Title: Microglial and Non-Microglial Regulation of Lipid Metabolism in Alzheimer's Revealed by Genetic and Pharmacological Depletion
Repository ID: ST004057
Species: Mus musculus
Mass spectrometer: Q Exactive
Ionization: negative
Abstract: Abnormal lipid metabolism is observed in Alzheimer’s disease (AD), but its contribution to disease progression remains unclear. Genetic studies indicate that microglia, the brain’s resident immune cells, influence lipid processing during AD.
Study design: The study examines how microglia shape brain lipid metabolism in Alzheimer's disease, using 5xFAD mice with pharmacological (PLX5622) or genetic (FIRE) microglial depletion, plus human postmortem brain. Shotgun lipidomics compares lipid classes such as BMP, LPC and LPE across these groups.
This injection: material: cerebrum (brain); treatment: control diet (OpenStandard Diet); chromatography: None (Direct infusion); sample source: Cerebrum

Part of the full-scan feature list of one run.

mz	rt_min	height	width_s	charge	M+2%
870.943	0.30	1.3e4	3	-	-
860.589	0.30	1.3e4	2	-	-
562.585	0.30	1.3e4	3	-	-
700.937	0.30	1.2e4	6	-	-
729.560	0.30	1.2e4	3	-	-
593.448	0.30	1.2e4	3	-	-
627.409	0.30	1.2e4	2	-	-
590.949	0.30	1.2e4	3	-	-
850.926	0.30	1.2e4	5	-	-
856.927	0.30	1.2e4	3	-	-
825.452	0.30	1.2e4	3	-	-
826.514	0.30	1.2e4	3	-	-
741.377	0.30	1.2e4	3	-	-
676.440	0.30	1.2e4	3	-	-
868.560	0.30	1.2e4	3	-	-
649.385	0.30	1.2e4	7	-	-
558.953	0.30	1.2e4	3	-	-
647.429	0.30	1.2e4	7	-	-
725.993	0.30	1.1e4	7	2	-
845.562	0.30	1.1e4	3	-	-
614.462	0.30	1.1e4	4	-	-
836.574	0.30	1.1e4	3	-	-
594.238	0.30	1.0e4	4	-	-
890.928	0.30	1.0e4	3	-	-
958.789	0.30	1.0e4	5	-	-
863.654	0.30	1.0e4	3	-	-
613.300	0.30	1.0e4	3	-	-
591.949	0.30	9.8e3	5	-	-
570.617	0.30	9.7e3	3	-	-
900.924	0.30	9.7e3	3	-	-
581.512	0.30	9.5e3	6	-	-
573.274	0.30	9.5e3	5	-	-
556.314	0.30	9.4e3	4	-	-
681.353	0.30	9.4e3	6	-	-
695.259	0.30	9.3e3	5	-	-
641.536	0.30	9.3e3	6	-	-
734.488	0.30	9.3e3	3	-	-
817.932	0.30	9.2e3	6	-	-
714.274	0.30	9.2e3	2	-	-
735.400	0.30	9.1e3	2	-	-
846.525	0.30	9.1e3	6	-	-
769.390	0.30	9.1e3	4	-	-
613.278	0.30	8.9e3	2	-	-
560.589	0.30	8.9e3	6	-	-
892.484	0.30	8.8e3	5	-	-
793.503	0.30	8.8e3	3	-	-
803.560	0.30	8.6e3	5	-	-
842.587	0.30	8.5e3	3	-	-
641.317	0.30	8.4e3	7	-	-
563.333	0.30	8.4e3	4	-	-
675.542	0.30	8.1e3	6	-	-
573.289	0.30	7.8e3	2	-	-
976.926	0.31	2.1e4	3	-	-
758.930	0.31	1.7e4	4	-	-
650.401	0.31	1.4e4	3	-	-
844.943	0.31	1.1e4	4	-	-
956.920	0.31	7.0e3	3	-	-
644.555	0.31	6.4e3	11	-	-
834.484	0.37	7.2e3	5	-	-
640.323	0.37	4.9e3	6	-	-
656.443	0.38	6.7e3	5	-	-
645.549	0.38	6.2e3	4	-	-
673.391	0.38	5.3e3	4	-	-
974.827	0.38	4.9e3	3	-	-
733.289	0.38	4.0e3	4	-	-
772.484	0.39	5.9e3	6	-	-
892.615	0.39	5.7e3	7	-	-
660.952	0.39	5.7e3	7	-	-
644.957	0.39	4.8e3	5	-	-
806.589	0.39	4.2e3	4	-	-
830.531	0.40	1.2e4	4	-	-
771.528	0.40	1.1e4	5	-	-
818.527	0.40	1.1e4	4	-	-
723.513	0.40	1.1e4	5	-	-
812.538	0.40	1.1e4	7	1	-
730.544	0.40	9.7e3	2	-	-
641.536	0.40	9.5e3	3	-	-
760.484	0.40	8.5e3	4	-	-
678.463	0.40	8.3e3	5	-	-
665.349	0.40	7.7e3	7	-	-
733.233	0.40	7.6e3	4	-	-
833.927	0.40	7.3e3	3	-	-
581.513	0.40	6.9e3	3	-	-
859.426	0.40	6.3e3	7	-	-
743.456	0.40	6.1e3	4	-	-
836.615	0.40	5.8e3	6	-	-
769.390	0.41	1.1e4	9	-	-
590.675	0.41	8.3e3	6	-	-
597.435	0.41	6.1e3	4	-	-
617.300	0.41	6.0e3	5	-	-
842.524	0.44	4.4e3	3	-	-
711.487	0.46	4.6e3	2	-	-
822.524	0.48	7.8e3	9	-	-
617.299	0.48	6.2e3	3	-	-
601.320	0.49	3.2e4	5	-	-
778.573	0.49	2.3e4	5	-	-
794.566	0.49	2.2e4	4	-	-
910.550	0.49	2.1e4	5	-	-
808.511	0.49	1.9e4	4	-	-
795.441	0.49	1.7e4	10	-	-
557.331	0.49	1.7e4	5	-	-
647.347	0.49	1.6e4	5	-	-
611.435	0.49	1.5e4	4	-	-
667.322	0.49	1.5e4	3	-	-
567.409	0.49	1.4e4	24	-	-
608.950	0.49	1.4e4	3	3	-
938.830	0.49	1.4e4	8	-	-
789.525	0.49	1.3e4	5	-	-
833.927	0.49	1.1e4	4	-	-
845.563	0.49	1.0e4	5	-	-
607.359	0.49	1.0e4	7	-	-
758.531	0.49	1.0e4	9	-	-
805.470	0.49	9.4e3	8	-	-
727.001	0.49	9.3e3	4	2	-
655.461	0.49	9.0e3	14	-	-
854.589	0.49	8.9e3	4	-	-
833.607	0.49	8.4e3	6	-	-
663.423	0.49	7.6e3	16	-	-
575.232	0.49	7.2e3	8	-	-
567.372	0.49	7.0e3	8	-	-
733.290	0.49	6.8e3	11	-	-
551.377	0.49	6.2e3	4	-	-
557.380	0.50	5.4e4	5	1	27
941.802	0.50	5.4e4	4	1	40
750.542	0.50	5.3e4	3	1	-
727.373	0.50	5.2e4	5	1	-
573.375	0.50	5.1e4	5	-	-
645.432	0.50	4.9e4	5	1	22
804.573	0.50	4.9e4	3	1	20
601.406	0.50	4.8e4	5	1	34
669.456	0.50	4.8e4	5	1	-
832.511	0.50	4.7e4	5	-	-
726.541	0.50	4.2e4	3	1	-
825.929	0.50	4.1e4	3	2	-
739.379	0.50	3.8e4	3	-	-
695.475	0.50	3.6e4	5	-	-
689.458	0.50	3.6e4	5	1	27
617.401	0.50	3.5e4	5	1	29
772.526	0.50	3.4e4	3	1	-
820.510	0.50	3.4e4	4	3	-
600.510	0.50	3.3e4	5	1	-
908.921	0.50	3.3e4	3	-	-
832.547	0.50	3.3e4	5	1	-
816.529	0.50	3.2e4	3	1	-
685.500	0.50	3.2e4	5	-	-
881.515	0.50	3.2e4	5	-	-
559.294	0.50	3.1e4	4	1	-
878.601	0.50	2.9e4	3	1	-
804.515	0.50	2.9e4	4	1	-
720.516	0.50	2.9e4	5	1	79
822.576	0.50	2.9e4	4	1	-
723.261	0.50	2.8e4	5	1	-
661.427	0.50	2.8e4	5	-	-
817.577	0.50	2.8e4	3	-	-
701.510	0.50	2.8e4	4	1	-
552.271	0.50	2.8e4	6	1	-
641.474	0.50	2.8e4	5	-	-
904.615	0.50	2.8e4	3	1	-
744.552	0.50	2.7e4	3	1	-
719.397	0.50	2.7e4	5	-	-
906.631	0.50	2.6e4	4	1	-
983.809	0.50	2.6e4	3	1	-
857.465	0.50	2.6e4	4	1	-
749.529	0.50	2.6e4	2	-	-
600.255	0.50	2.6e4	5	-	-
711.364	0.50	2.6e4	4	-	-
742.536	0.50	2.5e4	3	1	-
722.450	0.50	2.5e4	5	1	-
840.527	0.50	2.5e4	3	1	-
631.382	0.50	2.5e4	4	-	-
764.521	0.50	2.4e4	5	-	-
733.484	0.50	2.3e4	5	1	54
575.442	0.50	2.3e4	5	2	-
816.573	0.50	2.3e4	4	-	-
773.551	0.50	2.3e4	5	-	-
713.270	0.50	2.3e4	4	1	-
860.635	0.50	2.3e4	4	1	-
844.640	0.50	2.3e4	3	1	-
972.831	0.50	2.2e4	6	-	-
728.558	0.50	2.2e4	3	1	-
593.285	0.50	2.2e4	4	-	-
761.514	0.50	2.1e4	3	-	-
862.606	0.50	2.1e4	3	-	-
808.547	0.50	2.1e4	6	-	-
655.440	0.50	2.1e4	6	-	-
765.565	0.50	2.0e4	4	-	-
863.562	0.50	2.0e4	4	-	-
585.362	0.50	1.9e4	4	-	-
820.560	0.50	1.9e4	3	-	-
862.651	0.50	1.9e4	3	1	-
705.453	0.50	1.9e4	4	-	-
716.520	0.50	1.9e4	3	-	-
731.236	0.50	1.8e4	3	-	-
700.525	0.50	1.8e4	4	1	88
643.552	0.50	1.8e4	8	-	-
968.940	0.50	1.8e4	3	-	-
821.537	0.50	1.8e4	2	-	-
777.511	0.50	1.8e4	5	-	-
583.404	0.50	1.7e4	5	-	-
802.557	0.50	1.7e4	4	-	-
